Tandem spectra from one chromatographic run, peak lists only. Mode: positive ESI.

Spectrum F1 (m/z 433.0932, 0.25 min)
365.1055: 100
214.0065: 40
267.0453: 31
203.0511: 20
366.1078: 12
192.0247: 9
140.0698: 8
185.0413: 6
215.0088: 5
104.9931: 4
268.0518: 4
367.1165: 4
219.0840: 3
191.0431: 3
147.0015: 3
177.0159: 2
138.9066: 2
80.9491: 2
196.8642: 2
140.9048: 2

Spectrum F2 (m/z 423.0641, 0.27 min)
365.1049: 100
203.0530: 27
366.1101: 13
185.0406: 7
367.1173: 2

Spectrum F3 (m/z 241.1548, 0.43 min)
241.1535: 100
196.0947: 12
136.0746: 11
123.0433: 9
168.1029: 7
213.1613: 5

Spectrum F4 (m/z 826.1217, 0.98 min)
622.0298: 100
188.0705: 25
205.0975: 16
623.0317: 14
203.0527: 4
189.0756: 3
624.0283: 3
644.0053: 2

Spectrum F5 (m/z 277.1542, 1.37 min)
132.0444: 100
218.0815: 87
190.0856: 76
146.0594: 53
133.0496: 12
219.0839: 9
87.0454: 7
147.0626: 7
277.1547: 6
191.0912: 6
148.0683: 4

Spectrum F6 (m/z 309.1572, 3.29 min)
129.0261: 100
151.0392: 69
173.0514: 48
251.0913: 31
275.0903: 16
274.0464: 16
175.0391: 13
181.0498: 12
275.0547: 11
225.0753: 11
207.0656: 11
259.0238: 9
146.0363: 9
231.0648: 8
250.0829: 8
203.0892: 7
247.0614: 6
147.0424: 5
181.0785: 5
176.0454: 5
186.0707: 5
172.0743: 5

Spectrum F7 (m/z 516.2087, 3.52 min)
516.2086: 100
148.0605: 33
220.1185: 29
135.0437: 24
202.1086: 11
501.2712: 7
129.1037: 6
221.1192: 5
136.0485: 4
110.0701: 4

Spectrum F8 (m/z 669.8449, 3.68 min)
622.0283: 100
623.0322: 18
159.0910: 15
221.0817: 15
230.1129: 12
129.1043: 9
163.0729: 6
540.0031: 6
228.1345: 6
110.0716: 5
145.0620: 5
264.1242: 5
132.0787: 4
499.2471: 4
212.1039: 4
342.1867: 4
621.9334: 4
225.0995: 4

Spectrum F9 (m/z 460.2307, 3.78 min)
184.0734: 100
256.0933: 22
312.1218: 19
104.1078: 18
426.2164: 9
222.0903: 8
185.0773: 7
299.1126: 6
226.0847: 5
313.1231: 4
326.1441: 4
427.2200: 3
238.0865: 3
166.0622: 3
129.1008: 3
299.0889: 3
408.2091: 3
129.0552: 3
210.0895: 3
382.2037: 3
282.1153: 3
224.1048: 2

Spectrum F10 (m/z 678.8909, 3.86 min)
340.1618: 100
551.3659: 35
243.1088: 30
226.1172: 20
523.3674: 17
341.1631: 15
226.0836: 13
323.1316: 12
467.2620: 12
552.3698: 11
388.7454: 9
115.0859: 8
339.2031: 8
225.0942: 7
327.2521: 6
198.1231: 6
445.2817: 6
239.1513: 6
355.2469: 6
356.2378: 5
256.1735: 5
509.3129: 4

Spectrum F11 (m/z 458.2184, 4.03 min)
381.1349: 100
399.1428: 39
382.1373: 27
369.1330: 22
400.1465: 10
458.2179: 9
277.0836: 8
309.1099: 8
370.1370: 5
262.0994: 5
366.1089: 5
291.0988: 4
383.1366: 4
349.1165: 3
277.1193: 3
306.1234: 3
305.0730: 3
305.1135: 3
290.0869: 2
293.0796: 2
273.0892: 2
245.0949: 2

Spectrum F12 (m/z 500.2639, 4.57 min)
184.0730: 100
312.1224: 38
104.1083: 21
256.0944: 20
326.1362: 12
466.2608: 12
368.1858: 11
423.2429: 10
451.2305: 10
313.1267: 8
222.0869: 8
299.1118: 8
467.2611: 7
185.0776: 7
354.1696: 5
86.0977: 5
434.2290: 5
224.1046: 5
239.0852: 4
125.0003: 4
340.1524: 4

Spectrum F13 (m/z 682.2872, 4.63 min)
221.0813: 100
207.0649: 33
623.2155: 16
179.0671: 13
222.0826: 11
682.2876: 11
624.2206: 9
147.0444: 8
403.1421: 5
208.0714: 4
177.0534: 4
622.0250: 3
175.0364: 3

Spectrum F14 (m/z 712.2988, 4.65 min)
251.0911: 100
207.0645: 35
712.2947: 18
252.0942: 16
179.0701: 15
147.0459: 9
653.2202: 7
403.1418: 6
175.0384: 3
654.2384: 3
208.0716: 3
404.1434: 2
86.0974: 2

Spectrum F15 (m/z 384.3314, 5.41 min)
348.2906: 100
365.3181: 53
349.2947: 28
366.3221: 15
72.0826: 8
330.2807: 7
91.0552: 7
161.1316: 6
147.1160: 5
231.2130: 5
350.2930: 4
133.1011: 4
67.0584: 4
95.0858: 4
109.0990: 3
119.0866: 3
164.1069: 3
327.0754: 3
81.0680: 3
149.1281: 3
331.2812: 3

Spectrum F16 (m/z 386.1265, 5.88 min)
229.1087: 100
386.1319: 59
230.1147: 47
231.1235: 42
320.1554: 9
293.0711: 7
215.0924: 7
202.0951: 6
106.0654: 5
156.0147: 5
125.0568: 4

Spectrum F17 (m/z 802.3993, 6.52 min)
556.3030: 100
337.2742: 76
338.2780: 28
557.3085: 26
540.3071: 19
586.3134: 13
481.2311: 12
104.1079: 11
538.2903: 11
152.0719: 11
294.0735: 10
518.3256: 10
122.0604: 8
604.3323: 8
220.0355: 7
140.0675: 7
541.3145: 7
587.3187: 5
188.0914: 5
605.3270: 5
558.3166: 5
784.3838: 5

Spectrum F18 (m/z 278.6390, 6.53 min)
184.0732: 100
104.1081: 37
216.9773: 31
125.0006: 26
198.9683: 26
149.0132: 21
180.9573: 19
131.0023: 19
112.9914: 18
228.9776: 16
154.9410: 15
190.9611: 15
172.9534: 14
136.9316: 13
86.0970: 12
139.0295: 11
162.9492: 11
240.1010: 7
210.9691: 7
185.0777: 7
163.0164: 5
118.9210: 5

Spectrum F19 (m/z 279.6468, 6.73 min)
184.0735: 100
125.0000: 72
240.0993: 33
216.9785: 25
86.0976: 20
104.1074: 19
181.0259: 16
154.9426: 15
198.9680: 15
180.9565: 14
172.9527: 13
112.9921: 11
190.9626: 11
131.0012: 10
136.9331: 10
166.0625: 9
149.0133: 8
139.0324: 8
162.9470: 7
98.9849: 7
146.9956: 6
118.9202: 6

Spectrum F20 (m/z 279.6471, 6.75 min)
184.0736: 100
125.0002: 60
240.1001: 32
104.1077: 22
86.0979: 18
216.9787: 18
172.9515: 17
198.9676: 16
154.9405: 16
180.9571: 15
181.0263: 15
112.9916: 14
190.9619: 14
136.9307: 13
131.0019: 12
162.9443: 10
139.0310: 9
118.9208: 8
185.0787: 7
98.9848: 7
128.9843: 7
110.9762: 7

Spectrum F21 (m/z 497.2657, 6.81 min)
457.2324: 100
473.1974: 75
474.2026: 25
337.2740: 24
439.2209: 16
458.2346: 15
195.0006: 10
337.2029: 9
228.9801: 8
475.2055: 7
455.1835: 6
120.9651: 6
184.0718: 6
210.9684: 5
359.2495: 4
176.9896: 4
338.2775: 3
109.0979: 3
154.9415: 3
476.2088: 3

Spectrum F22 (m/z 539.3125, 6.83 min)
483.2478: 100
104.1074: 40
484.2516: 15
146.9816: 15
337.2740: 14
502.3290: 9
473.1965: 8
539.3131: 8
184.0729: 6
86.0970: 5
337.2058: 5
509.7756: 4
240.0989: 3
503.3320: 3
502.2591: 3
510.2790: 2
338.2772: 2
439.2195: 2

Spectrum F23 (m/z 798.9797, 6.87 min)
104.1079: 100
542.3224: 59
483.2466: 51
539.3140: 34
798.9761: 30
539.8156: 29
520.3389: 17
484.2542: 17
543.3206: 15
502.3276: 15
184.0733: 13
509.7846: 11
540.3137: 11
337.2767: 7
510.2769: 7
473.1944: 7
371.1801: 5
521.3509: 5
503.3387: 4
338.2787: 4
510.7817: 4
539.2469: 4

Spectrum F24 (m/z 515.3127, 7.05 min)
459.2485: 100
104.1074: 44
313.2735: 26
146.9815: 17
460.2505: 15
478.3276: 12
515.3109: 8
184.0734: 7
485.7742: 5
314.2778: 4
86.0973: 4
216.9797: 4
479.3330: 4
478.2592: 3
486.2773: 3
240.1001: 3
449.1978: 3
415.2205: 2
437.1974: 2
180.9563: 2
467.2038: 2

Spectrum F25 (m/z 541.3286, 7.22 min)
539.3188: 100
485.2640: 44
104.1074: 20
486.2681: 10
541.3253: 10
339.2886: 9
184.0721: 7
146.9819: 7
504.3446: 4
337.2053: 4
538.8209: 3
522.3536: 2
505.3484: 2
475.2132: 2
511.7929: 2
240.0961: 2
158.9962: 2

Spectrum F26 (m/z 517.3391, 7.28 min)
184.0736: 100
104.1074: 23
263.2378: 5
95.0845: 4

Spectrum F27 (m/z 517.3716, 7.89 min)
517.3720: 100
184.0730: 19
104.1088: 4

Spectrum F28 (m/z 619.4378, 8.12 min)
619.4401: 100
540.0052: 55
477.9894: 20
558.0157: 19
475.9941: 14
455.9877: 12
393.9685: 10
413.9773: 8
415.9717: 7
331.9539: 6
541.0068: 6
478.9881: 4
457.9827: 3
351.9622: 3
373.9680: 3
289.9424: 3
352.9409: 2
287.9481: 2
395.9665: 2
333.9496: 2
602.0288: 2
291.9333: 2

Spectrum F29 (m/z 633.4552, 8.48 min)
633.4548: 100
633.3299: 2

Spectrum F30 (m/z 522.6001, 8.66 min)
522.5979: 100
184.0737: 15
270.3127: 3
104.1080: 2
520.3414: 2

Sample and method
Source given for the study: food metagenome
Instrument: maXis
Method: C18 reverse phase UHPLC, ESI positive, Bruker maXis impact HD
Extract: ethanol-water (19:1)
Food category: food_source_complex
Material: Macaroni_or_pasta_salad_made_with_any_type_of_fat_free_dressing
Setting: solid material, frozen
Data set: GFOP - Food - Beverage - Data set 1
